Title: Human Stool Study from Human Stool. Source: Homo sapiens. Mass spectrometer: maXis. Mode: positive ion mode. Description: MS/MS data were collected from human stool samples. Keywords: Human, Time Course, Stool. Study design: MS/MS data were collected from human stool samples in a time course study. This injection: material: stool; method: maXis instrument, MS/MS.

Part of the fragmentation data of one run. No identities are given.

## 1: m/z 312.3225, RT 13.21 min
58.0742	5
116.1026	10
117.1032	7
130.1141	6
177.1653	5
216.8700	6
219.9014	6
285.2908	5
310.3106	12
312.3221	100

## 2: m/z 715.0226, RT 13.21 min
117.0895	43
157.0994	51
157.1210	44
175.1305	90
186.1233	63
389.2437	87
447.2892	100
505.3312	90
563.3691	53
621.4138	79

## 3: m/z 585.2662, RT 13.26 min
227.1194	8
271.1406	10
286.1239	14
288.1407	7
297.1260	11
299.1370	100
300.1394	12
301.1516	35
302.1620	7
585.2709	9

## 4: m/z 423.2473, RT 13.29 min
158.9931	55
170.9903	63
174.9879	95
176.9834	76
181.0491	44
184.9831	61
185.0067	54
189.0037	100
199.0229	53
377.2152	42

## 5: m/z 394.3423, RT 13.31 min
70.9347	4
134.0948	23
136.1096	4
205.0146	4
284.2747	5
322.2419	9
323.2561	7
349.2340	4
391.2733	4
394.3435	100

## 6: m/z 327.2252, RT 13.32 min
88.9086	10
158.1566	10
165.1096	12
180.0504	12
190.9789	10
213.0815	11
256.2628	13
325.2106	15
325.3222	10
327.2261	100

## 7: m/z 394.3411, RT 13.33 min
134.0942	20
135.0945	7
170.9967	7
173.0102	6
174.9863	12
189.0015	5
323.2548	12
329.2441	6
379.3121	8
394.3438	100

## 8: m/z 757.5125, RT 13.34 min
157.1004	6
157.1178	10
175.1322	9
186.1230	8
389.2465	10
447.2870	8
448.2872	6
505.3323	6
621.4186	8
757.5120	100

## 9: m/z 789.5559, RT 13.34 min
175.1288	44
186.1222	35
447.2808	37
520.4064	31
635.3987	32
679.4583	31
757.4944	60
758.0100	35
787.5435	29
789.5578	100

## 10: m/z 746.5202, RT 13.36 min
117.0901	47
157.1001	44
175.1324	60
233.1749	40
371.2362	42
389.2450	61
447.2898	100
505.3285	82
621.4066	41
679.4570	61

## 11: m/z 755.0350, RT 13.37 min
117.0894	83
157.1195	65
175.1311	72
233.1700	60
389.2469	100
447.2859	97
505.3311	85
563.3745	51
621.4113	50
737.4857	55

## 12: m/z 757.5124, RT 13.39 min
157.0991	3
175.1297	3
389.2465	5
390.2429	3
447.2876	7
505.3314	6
563.3765	5
679.4528	3
737.4901	3
757.5139	100

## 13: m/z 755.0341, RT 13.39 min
117.0888	47
175.1314	95
186.1219	77
389.2466	73
447.2846	89
505.3262	86
563.3708	70
621.4142	53
679.4557	100
737.4964	47

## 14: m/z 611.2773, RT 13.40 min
279.1432	21
280.1539	8
311.1328	100
312.1375	25
323.1353	33
324.1451	8
609.3363	30
609.4163	14
609.4534	7
611.2712	12

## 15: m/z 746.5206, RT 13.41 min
117.0897	65
175.1296	69
186.1211	55
233.1725	54
389.2451	95
447.2878	97
505.3315	100
563.3680	77
621.4116	53
679.4509	49

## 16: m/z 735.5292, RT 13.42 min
99.0786	29
108.0848	100
115.0732	45
117.0895	78
137.1060	56
157.1200	63
175.1301	100
215.1613	26
233.1727	64
309.2291	25

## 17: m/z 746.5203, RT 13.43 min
117.0904	72
157.1030	57
175.1304	59
233.1712	39
389.2468	100
447.2860	94
505.3301	85
563.3712	62
621.4133	62
679.4523	48

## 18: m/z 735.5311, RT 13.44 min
108.0840	68
115.0739	56
117.0907	100
137.1043	57
157.1206	78
166.1253	47
175.1307	89
233.1739	59
251.1773	25
291.2138	31

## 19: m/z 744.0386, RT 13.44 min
117.0899	62
175.1313	61
233.1723	47
331.2053	40
389.2468	78
447.2888	100
505.3287	62
563.3677	79
621.4097	57
679.4526	44

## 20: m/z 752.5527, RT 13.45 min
117.0893	69
175.1302	65
186.1203	63
233.1725	60
389.2468	100
447.2870	81
505.3284	78
563.3717	54
621.4129	69
679.4594	56

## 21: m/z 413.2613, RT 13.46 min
189.0148	29
205.0853	8
211.1471	8
263.1296	9
301.1386	60
302.1341	12
360.2007	9
411.3049	16
411.3334	12
413.2622	100

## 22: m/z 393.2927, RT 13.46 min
121.0264	8
149.0212	100
150.0260	14
167.0331	5
391.1990	3
393.2903	8

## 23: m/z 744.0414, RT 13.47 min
117.0896	71
175.1302	67
233.1724	43
331.2029	35
389.2456	82
447.2867	100
505.3276	70
563.3706	61
621.4093	53
679.4476	38

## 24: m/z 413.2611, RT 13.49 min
103.1247	11
118.9666	10
147.1182	10
171.0028	12
171.0411	15
189.0111	37
301.1364	52
302.1386	11
314.2421	10
413.2609	100

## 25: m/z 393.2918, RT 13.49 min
130.9999	4
134.0919	7
148.0261	5
149.0211	100
150.0250	23
167.0327	6
173.0140	8
174.9864	10
331.1751	7
349.2376	4

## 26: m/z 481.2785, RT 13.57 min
133.0337	7
145.0620	7
292.9598	7
343.1858	7
343.2152	9
421.3690	9
461.4287	9
463.2044	8
479.4471	9
481.2790	100

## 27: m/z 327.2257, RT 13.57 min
116.9764	11
124.0871	9
215.8845	12
220.8606	17
249.2503	9
256.2498	13
284.2805	12
325.2038	12
325.3279	14
327.2259	100

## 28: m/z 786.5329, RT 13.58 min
121.0281	5
157.1034	7
175.1275	6
186.1214	6
215.1459	6
447.2891	8
563.3647	6
621.4077	6
679.4521	5
786.5320	100

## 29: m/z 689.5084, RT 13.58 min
140.0687	10
146.1029	9
168.1063	9
435.9431	8
629.1124	9
655.4728	8
665.5724	8
687.4861	9
687.5060	11
689.5092	100

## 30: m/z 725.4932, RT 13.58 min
117.0909	24
273.1772	28
389.2508	22
409.2575	35
467.3013	32
496.3176	26
505.3348	20
554.3622	24
679.4597	21
725.4909	100

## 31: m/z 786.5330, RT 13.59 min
117.0904	4
175.1319	8
233.1705	6
331.1986	4
447.2857	12
505.3281	5
563.3669	6
621.4071	5
679.4546	7
786.5320	100

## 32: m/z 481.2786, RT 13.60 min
243.0536	13
265.1103	10
284.9250	11
297.1113	10
315.1723	17
397.3476	11
418.2429	11
461.4261	11
478.4615	10
481.2794	100

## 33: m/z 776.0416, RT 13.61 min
117.0901	76
157.1038	46
157.1207	47
175.1301	63
233.1720	76
389.2450	96
447.2899	88
505.3245	100
563.3723	62
621.4083	69

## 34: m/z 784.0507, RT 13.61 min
117.0901	62
175.1305	49
186.1213	68
313.1966	49
389.2477	100
447.2881	95
505.3264	68
563.3700	67
621.4099	69
679.4563	64

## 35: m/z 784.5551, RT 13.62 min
117.0899	51
175.1306	53
186.1211	77
389.2435	70
447.2895	90
505.3284	100
563.3728	74
621.4119	80
679.4562	52
737.4976	55

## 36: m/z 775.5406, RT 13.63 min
117.0895	69
175.1313	73
186.1195	49
233.1708	55
389.2443	100
447.2877	94
505.3283	87
563.3729	63
621.4095	58
679.4529	53

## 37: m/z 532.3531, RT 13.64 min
174.0662	29
191.0217	40
192.1561	28
193.0154	46
232.1092	52
253.1154	28
389.2406	29
426.7707	35
505.3278	29
532.3574	100

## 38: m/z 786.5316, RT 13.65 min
117.0902	3
175.1300	3
186.1215	3
389.2469	5
447.2879	6
505.3275	7
563.3700	4
621.4119	4
679.4501	3
786.5317	100

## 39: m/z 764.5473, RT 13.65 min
108.0843	55
115.0741	68
117.0900	46
137.1044	52
157.1222	32
166.1240	47
175.1310	100
233.1725	51
251.1827	28
309.2260	27

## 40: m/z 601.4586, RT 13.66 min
194.9950	7
216.2116	6
247.1173	6
263.1715	7
266.0750	6
329.2374	6
389.2737	6
545.3747	8
599.3964	8
601.4590	100

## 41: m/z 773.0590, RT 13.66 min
117.0902	83
157.1178	41
175.1300	83
186.1201	46
389.2457	88
447.2881	100
505.3283	75
563.3738	90
621.4122	67
679.4481	58

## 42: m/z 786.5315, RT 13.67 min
117.0897	3
175.1297	3
186.1215	3
389.2462	5
447.2861	6
505.3284	5
563.3689	5
621.4098	4
679.4520	3
786.5312	100

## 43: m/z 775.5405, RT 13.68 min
117.0899	66
157.1164	45
175.1302	73
233.1720	48
389.2451	85
447.2889	100
505.3279	75
563.3689	62
621.4114	62
679.4526	57

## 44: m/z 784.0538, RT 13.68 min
117.0897	57
175.1295	82
186.1211	69
389.2454	89
447.2872	100
505.3279	85
563.3704	93
621.4117	65
679.4523	75
737.4945	54

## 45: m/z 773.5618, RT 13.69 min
117.0894	62
175.1304	84
186.1214	61
233.1712	50
389.2457	93
447.2883	100
505.3279	79
563.3699	64
621.4092	56
679.4528	49

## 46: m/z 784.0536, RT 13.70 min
117.0894	52
175.1305	71
186.1207	43
389.2452	72
447.2875	100
505.3287	91
563.3703	70
621.4102	71
679.4536	62
737.4923	42

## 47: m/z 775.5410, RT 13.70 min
117.0894	70
157.1017	63
175.1296	74
186.1200	62
233.1714	52
389.2482	100
447.2868	93
505.3294	94
563.3676	77
621.4123	63

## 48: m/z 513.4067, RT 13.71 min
193.0938	1
233.1922	2
260.1875	1
262.9296	2
328.2354	2
389.3127	1
469.3506	2
496.6720	1
511.8478	2
513.4061	100

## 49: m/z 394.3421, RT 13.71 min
69.9935	2
134.0946	19
135.0993	3
150.0231	4
173.0051	3
174.9819	6
256.0901	2
322.2547	3
323.2569	6
394.3423	100

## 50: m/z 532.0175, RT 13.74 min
174.0701	99
175.1249	38
365.1480	34
389.2319	35
481.2313	33
495.9763	33
505.3300	35
513.3414	34
529.3740	46
532.0181	100

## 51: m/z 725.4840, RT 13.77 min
186.1213	19
409.2648	21
438.2854	18
447.2892	19
467.3009	19
496.3223	18
525.3469	36
563.3530	18
621.4170	23
725.4882	100

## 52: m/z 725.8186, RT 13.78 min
215.1408	18
351.2068	26
371.2415	18
389.2421	30
409.2601	18
467.2966	18
496.3301	21
505.3285	23
554.3574	20
725.8165	100

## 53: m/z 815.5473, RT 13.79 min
117.0888	11
121.0273	11
175.1289	17
215.1415	9
273.1805	9
389.2475	10
390.2563	9
447.2821	12
679.4625	11
815.5500	100

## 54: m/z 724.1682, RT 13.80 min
117.0890	84
233.1683	74
371.2395	68
389.2483	75
438.2858	100
447.2857	85
467.2969	96
525.3431	75
563.3696	65
679.4543	78

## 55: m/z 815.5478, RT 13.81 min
175.1290	10
179.0657	7
233.1714	10
389.2437	9
447.2822	7
505.3297	6
563.3679	8
621.4088	6
738.5067	5
815.5524	100

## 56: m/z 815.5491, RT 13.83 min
117.0881	5
186.1179	7
244.1630	5
389.2463	7
447.2867	7
505.3199	6
563.3674	8
621.4128	5
679.4441	6
815.5477	100

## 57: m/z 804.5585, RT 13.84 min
117.0885	83
157.1017	65
175.1292	69
389.2464	100
447.2855	100
448.2830	49
505.3267	75
563.3685	71
621.4141	76
679.4491	61

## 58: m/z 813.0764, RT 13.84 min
117.0901	100
175.1288	85
186.1183	69
233.1709	59
389.2443	78
447.2840	99
505.3274	79
563.3707	51
621.4078	100
737.4962	80

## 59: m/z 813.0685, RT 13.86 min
117.0885	62
175.1294	58
186.1196	78
389.2455	90
447.2847	100
505.3260	73
563.3710	87
621.4107	73
679.4509	54
737.4912	62

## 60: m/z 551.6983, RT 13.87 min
174.0640	25
175.0604	24
189.0054	19
365.2614	16
391.2481	19
423.1759	21
447.2853	27
505.3273	24
536.4948	16
551.6936	100

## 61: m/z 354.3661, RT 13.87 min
102.0887	4
144.1326	4
174.0591	3
213.1066	4
284.2905	35
285.2951	7
286.3011	4
316.0093	4
352.3520	8
354.3667	100

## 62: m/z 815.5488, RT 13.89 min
175.1281	4
186.1202	2
389.2444	4
447.2852	4
505.3245	4
563.3683	4
621.4103	5
679.4458	4
737.4888	3
815.5487	100

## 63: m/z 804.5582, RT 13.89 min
117.0885	48
175.1289	79
186.1179	51
233.1713	35
389.2455	73
447.2856	100
505.3245	66
563.3691	61
621.4103	60
679.4497	41

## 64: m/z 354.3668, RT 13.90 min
109.1012	4
130.1213	4
158.1528	6
215.1744	5
228.2220	5
284.2895	36
284.3567	5
285.2912	14
352.3513	11
354.3653	100

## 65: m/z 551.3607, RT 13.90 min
117.0931	7
155.0700	9
161.0066	6
247.0451	11
307.1062	5
389.2531	10
447.2886	11
503.2946	6
539.2902	9
551.3613	100

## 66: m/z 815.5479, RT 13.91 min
186.1198	2
389.2436	4
447.2847	3
505.3258	4
563.3695	5
621.4088	3
679.4479	2
737.4899	3
795.5358	2
815.5493	100

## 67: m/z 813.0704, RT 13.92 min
117.0888	50
175.1291	81
186.1210	75
389.2448	87
447.2839	100
505.3255	91
563.3660	95
621.4071	76
679.4453	71
737.4910	55

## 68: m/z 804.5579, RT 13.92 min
117.0895	74
157.1181	44
175.1304	79
389.2451	88
447.2857	100
505.3249	86
563.3670	71
621.4058	68
679.4473	50
795.5316	40

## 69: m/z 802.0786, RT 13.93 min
117.0893	55
175.1286	69
186.1208	46
233.1687	45
389.2432	78
447.2849	100
505.3230	93
563.3660	64
621.4069	51
679.4521	51

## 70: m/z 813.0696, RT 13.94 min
117.0892	76
157.1170	44
186.1215	54
389.2433	61
447.2842	100
505.3248	85
563.3671	82
621.4064	83
679.4504	63
737.4894	46

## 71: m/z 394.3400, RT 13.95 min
106.0606	2
134.0942	16
135.0969	2
170.9908	1
176.9816	1
282.2132	2
322.2554	4
323.2512	4
379.3055	3
394.3402	100

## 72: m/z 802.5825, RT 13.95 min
117.0894	68
175.1294	82
186.1191	60
331.2011	42
389.2427	96
447.2865	95
505.3287	100
563.3673	73
621.4102	69
679.4462	64

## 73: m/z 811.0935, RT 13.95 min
117.0889	80
157.0993	65
175.1290	87
186.1208	99
389.2436	90
447.2841	97
505.3243	88
563.3649	100
621.4090	70
679.4482	72

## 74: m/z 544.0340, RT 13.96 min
331.2009	43
351.7271	27
371.2339	28
389.2456	79
390.2533	26
409.2612	28
438.2816	39
438.7899	29
447.2828	100
497.3374	31

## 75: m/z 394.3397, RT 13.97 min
113.0913	2
134.0937	23
135.0981	6
282.2162	2
322.2507	4
323.2543	5
324.2483	2
379.3042	2
380.3191	2
394.3391	100

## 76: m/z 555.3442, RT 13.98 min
174.0671	100
191.0185	63
207.0128	71
247.0404	80
249.0555	80
251.0537	64
307.0981	73
552.0317	59
552.3593	82
552.7042	65

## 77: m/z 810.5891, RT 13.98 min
117.0895	59
175.1297	100
186.1196	57
389.2429	90
447.2870	85
505.3268	80
563.3670	91
621.4047	68
679.4504	59
795.5297	48

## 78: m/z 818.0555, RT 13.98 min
815.5484	100
816.0508	91
816.5509	49

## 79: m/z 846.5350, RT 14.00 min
121.0267	9
177.1138	8
179.0682	9
777.5117	8
815.5443	49
816.0511	25
816.2260	7
816.5533	12
844.5733	17
846.5345	100

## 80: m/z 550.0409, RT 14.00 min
155.0549	69
234.0661	61
249.0656	86
255.1458	88
261.1232	75
387.2350	62
409.2666	75
438.2778	80
447.2875	88
505.3257	100

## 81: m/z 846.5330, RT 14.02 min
117.0896	10
121.0235	15
179.0686	24
233.1711	12
622.4203	8
815.5475	33
816.0420	54
816.5458	32
844.5790	52
846.5354	100

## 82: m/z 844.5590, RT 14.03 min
121.0276	26
175.1268	37
179.0666	32
233.1731	29
505.3292	27
563.3716	45
815.5372	74
815.5511	45
816.0378	40
844.5716	100

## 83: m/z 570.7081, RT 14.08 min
68.9295	12
150.0903	11
203.0819	13
233.1755	11
305.0725	11
313.2034	12
331.2055	11
563.3499	16
567.4962	12
570.7023	100

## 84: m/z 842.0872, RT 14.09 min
117.0885	72
157.0989	42
175.1259	76
186.1212	39
313.1971	44
389.2384	57
447.2880	100
505.3236	52
621.4066	51
679.4566	40

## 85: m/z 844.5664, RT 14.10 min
117.0876	5
175.1277	5
233.1683	3
389.2429	4
447.2821	6
505.3242	5
563.3638	7
621.4038	6
679.4492	5
844.5658	100

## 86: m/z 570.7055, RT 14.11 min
155.0709	9
273.1830	6
331.1998	8
389.2490	10
445.2703	7
447.2887	7
467.3091	10
545.3748	7
563.3540	8
570.7066	100

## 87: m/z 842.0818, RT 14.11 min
117.0880	45
157.1006	66
233.1676	48
389.2430	100
447.2840	90
505.3225	60
563.3706	66
621.4049	72
679.4513	52
738.4955	51

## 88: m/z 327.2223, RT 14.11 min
129.9666	13
154.9861	13
157.1081	13
184.2009	12
215.8836	11
220.8629	12
233.8920	26
279.9001	13
284.2835	18
327.2220	100

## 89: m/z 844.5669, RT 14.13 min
117.0890	3
186.1205	4
389.2399	5
447.2822	4
505.3226	6
563.3665	4
621.4052	4
679.4400	3
737.4860	3
844.5657	100

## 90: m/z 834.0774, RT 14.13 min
157.0999	41
157.1187	44
175.1289	100
186.1194	46
233.1686	38
389.2436	64
447.2862	72
505.3224	39
563.3654	39
737.4845	39

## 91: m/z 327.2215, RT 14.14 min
124.0796	7
166.9930	7
199.8934	7
210.8868	7
217.8807	7
228.8880	10
232.8536	7
233.8916	10
325.2006	12
327.2214	100

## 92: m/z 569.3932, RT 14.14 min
233.1691	58
331.2050	100
351.2162	56
380.2263	54
389.2432	87
390.2276	53
409.2461	80
447.2807	91
505.3304	83
563.3703	67

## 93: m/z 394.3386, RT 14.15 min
134.0936	20
135.0968	3
322.2446	4
323.2530	4
324.2578	1
394.3386	100

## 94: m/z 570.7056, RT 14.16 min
233.1728	4
333.2062	3
351.2205	3
389.2398	5
447.2822	9
505.3203	4
563.3689	4
564.3633	5
565.3563	3
570.7070	100

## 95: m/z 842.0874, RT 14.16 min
157.0989	56
175.1286	80
186.1191	72
389.2436	83
447.2806	86
505.3240	100
563.3652	88
621.4055	84
679.4431	62
737.4906	54

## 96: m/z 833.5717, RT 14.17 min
157.1001	61
175.1277	72
186.1185	64
331.2001	55
389.2410	85
447.2824	100
505.3235	88
563.3612	83
621.4072	51
679.4481	53

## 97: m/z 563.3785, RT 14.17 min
313.1920	43
351.2163	53
389.2399	71
409.2509	65
438.7886	37
447.2803	100
467.2980	65
505.3205	57
506.3296	38
561.3768	41

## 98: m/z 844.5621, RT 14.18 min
117.0882	3
175.1280	3
389.2401	4
447.2821	4
505.3217	5
563.3630	5
621.4042	4
679.4430	4
737.4847	3
844.5625	100

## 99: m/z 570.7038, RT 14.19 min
117.0899	3
331.2061	4
380.2430	4
389.2490	5
409.2589	3
438.2851	3
447.2805	3
505.3169	4
563.3666	3
570.7054	100

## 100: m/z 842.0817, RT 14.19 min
175.1277	79
186.1179	55
233.1694	54
389.2408	52
447.2811	80
505.3198	97
563.3625	100
621.4020	93
679.4460	74
737.4832	64
